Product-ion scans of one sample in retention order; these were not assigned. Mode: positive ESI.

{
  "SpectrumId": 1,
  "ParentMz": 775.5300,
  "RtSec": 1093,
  "mz": [662.5103,618.3583,400.3288,600.0293,638.1648,570.8401,526.2572,706.6909,585.8582,404.9677,681.6418,658.6616,757.1288,475.8994,661.6204,418.1423,639.0756],
  "abundance": [100,36,28,21,21,20,18,16,15,15,14,14,14,12,11,9,8]
}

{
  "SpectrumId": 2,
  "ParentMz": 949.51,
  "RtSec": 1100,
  "mz": [857.2344,836.0989,793.2660,792.1318,585.8298,858.1958,837.0245,691.0549,427.8877,843.2573,826.2324,546.9100,819.1550,784.7148,867.2751,471.9348,663.7434,844.4379,864.0382,866.6576,574.0403,729.4872,613.1074,574.9333,473.0544,743.1021,769.8522,402.1965],
  "abundance": [100,53,51,39,37,31,31,20,17,16,15,14,12,12,12,11,11,10,10,9,9,9,9,9,8,8,8,8]
}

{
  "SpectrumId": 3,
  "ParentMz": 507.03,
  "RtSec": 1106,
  "mz": [398.3962,415.8730,357.6699,449.0329,408.7500,438.8147,478.8525,283.8570,462.3707,461.0513,429.9716],
  "abundance": [100,13,12,7,5,5,5,5,3,3,2]
}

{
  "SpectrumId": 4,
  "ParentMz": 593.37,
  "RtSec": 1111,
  "mz": [533.2083,534.2527,575.2495,565.0995,561.2644],
  "abundance": [100,14,3,3,2]
}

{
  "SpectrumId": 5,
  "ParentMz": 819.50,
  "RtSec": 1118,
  "mz": [748.2461,749.2036,704.2676,775.1239,776.1516,705.2524,801.3975,541.0276,440.9258,361.0298,730.3741,802.2163,773.1207,644.3967,477.2774,718.1582,783.0565,617.2327,542.2943,761.4482,559.0549,715.0352],
  "abundance": [100,81,45,38,25,22,9,8,8,7,7,6,6,6,6,5,4,4,4,3,3,3]
}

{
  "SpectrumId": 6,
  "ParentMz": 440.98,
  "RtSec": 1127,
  "mz": [309.9141,424.2287,384.7430],
  "abundance": [100,56,46]
}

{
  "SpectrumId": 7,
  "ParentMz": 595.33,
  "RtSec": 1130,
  "mz": [535.1755,534.2378,533.2129],
  "abundance": [100,16,5]
}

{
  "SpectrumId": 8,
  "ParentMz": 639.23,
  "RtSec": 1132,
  "mz": [607.1190,579.9615,565.1431,552.0371,579.0017,547.4419,504.1963,574.9027,521.0378],
  "abundance": [100,57,50,6,5,4,2,2,2]
}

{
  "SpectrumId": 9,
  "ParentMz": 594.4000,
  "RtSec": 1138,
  "mz": [534.1819,535.1434,533.4528,566.1287,576.1860],
  "abundance": [100,13,10,3,3]
}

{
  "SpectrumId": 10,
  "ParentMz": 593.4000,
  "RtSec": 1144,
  "mz": [533.1714,534.1565,494.2036,565.1121,549.9139,562.2266,532.4695,537.1713,520.6696,546.9316],
  "abundance": [100,14,9,6,3,2,2,2,2,2]
}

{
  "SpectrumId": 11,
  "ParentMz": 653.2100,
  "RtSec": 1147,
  "mz": [520.1829,621.0586,593.0386,521.1360,578.0634,594.0667,579.8743,552.0664,519.5804,553.0881],
  "abundance": [100,47,13,10,8,7,7,3,2,2]
}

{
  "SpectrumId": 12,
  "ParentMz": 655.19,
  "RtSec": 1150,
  "mz": [522.1655,595.0413,623.1218,521.1869,622.1144,523.0967,520.3065,626.9701,594.0468,580.0242,553.9971,624.0112,596.0996,555.2122],
  "abundance": [100,85,34,31,18,12,6,5,5,4,4,4,3,3]
}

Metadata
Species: Microcystis aeruginosa
Mass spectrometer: LCQ Classic
Title: Microcystis aeruginosa
